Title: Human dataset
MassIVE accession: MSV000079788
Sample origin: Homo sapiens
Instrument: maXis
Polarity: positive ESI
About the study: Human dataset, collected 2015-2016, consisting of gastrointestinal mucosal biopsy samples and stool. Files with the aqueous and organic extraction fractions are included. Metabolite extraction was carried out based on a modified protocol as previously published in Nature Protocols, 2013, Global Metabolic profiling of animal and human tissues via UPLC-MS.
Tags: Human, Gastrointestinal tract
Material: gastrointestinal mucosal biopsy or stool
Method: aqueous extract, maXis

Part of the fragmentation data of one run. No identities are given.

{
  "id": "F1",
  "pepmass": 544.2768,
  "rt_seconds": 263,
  "peakList": {"120.080": 846, "147.113": 444, "175.086": 299, "203.116": 746, "248.161": 301, "267.115": 999, "295.111": 334, "330.174": 311, "358.173": 283, "446.257": 513}
}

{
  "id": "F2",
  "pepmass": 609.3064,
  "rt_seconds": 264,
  "peakList": {"110.072": 375, "120.081": 666, "129.100": 480, "156.078": 304, "177.102": 999, "185.094": 295, "205.099": 402, "255.142": 302, "262.117": 322, "274.124": 269}
}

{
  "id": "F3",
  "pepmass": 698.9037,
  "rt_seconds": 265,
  "peakList": {"129.101": 999, "183.112": 270, "201.121": 358, "226.119": 339, "229.118": 690, "244.092": 261, "247.121": 244, "325.184": 438, "495.249": 283, "517.306": 270}
}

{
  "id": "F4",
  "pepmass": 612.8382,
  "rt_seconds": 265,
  "peakList": {"120.080": 999, "121.084": 178, "129.100": 222, "165.102": 590, "242.076": 295, "259.109": 308, "276.136": 432, "284.122": 194, "390.179": 189, "538.297": 164}
}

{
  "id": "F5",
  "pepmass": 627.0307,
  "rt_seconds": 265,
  "peakList": {"110.070": 144, "129.101": 334, "136.074": 127, "177.101": 137, "187.144": 329, "215.133": 164, "542.006": 123, "623.030": 185, "624.030": 999, "625.035": 243}
}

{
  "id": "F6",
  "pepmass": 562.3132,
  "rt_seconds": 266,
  "peakList": {"120.081": 999, "129.102": 362, "136.074": 310, "165.101": 473, "259.111": 374, "299.171": 233, "321.158": 237, "390.177": 242, "437.251": 281, "550.320": 407}
}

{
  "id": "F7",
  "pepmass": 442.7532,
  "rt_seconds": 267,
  "peakList": {"120.078": 320, "129.100": 881, "130.086": 344, "143.081": 531, "183.110": 286, "201.122": 999, "213.087": 813, "214.091": 318, "226.153": 400, "382.235": 310}
}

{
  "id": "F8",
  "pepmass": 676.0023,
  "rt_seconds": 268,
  "peakList": {"102.055": 282, "110.069": 782, "129.065": 281, "129.102": 579, "130.066": 310, "136.076": 942, "155.084": 327, "159.091": 999, "186.122": 444, "266.126": 342}
}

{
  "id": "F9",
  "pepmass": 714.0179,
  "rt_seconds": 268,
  "peakList": {"120.080": 759, "129.101": 653, "189.086": 315, "207.111": 332, "213.087": 467, "226.155": 692, "249.122": 556, "277.117": 999, "284.123": 438, "471.326": 342}
}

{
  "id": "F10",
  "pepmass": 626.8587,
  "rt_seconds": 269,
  "peakList": {"120.081": 532, "129.103": 113, "187.143": 111, "233.165": 487, "234.164": 160, "261.158": 160, "270.142": 118, "623.030": 151, "624.032": 999, "625.033": 148}
}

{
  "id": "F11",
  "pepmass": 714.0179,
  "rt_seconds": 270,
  "peakList": {"120.080": 999, "129.103": 285, "171.113": 250, "175.118": 389, "217.083": 347, "235.109": 584, "249.122": 397, "284.125": 283, "332.111": 310, "612.377": 298}
}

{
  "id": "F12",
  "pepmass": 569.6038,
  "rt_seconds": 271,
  "peakList": {"110.071": 331, "120.081": 178, "136.075": 340, "166.060": 103, "192.100": 102, "207.123": 123, "235.118": 341, "237.122": 999, "238.126": 115, "265.116": 219}
}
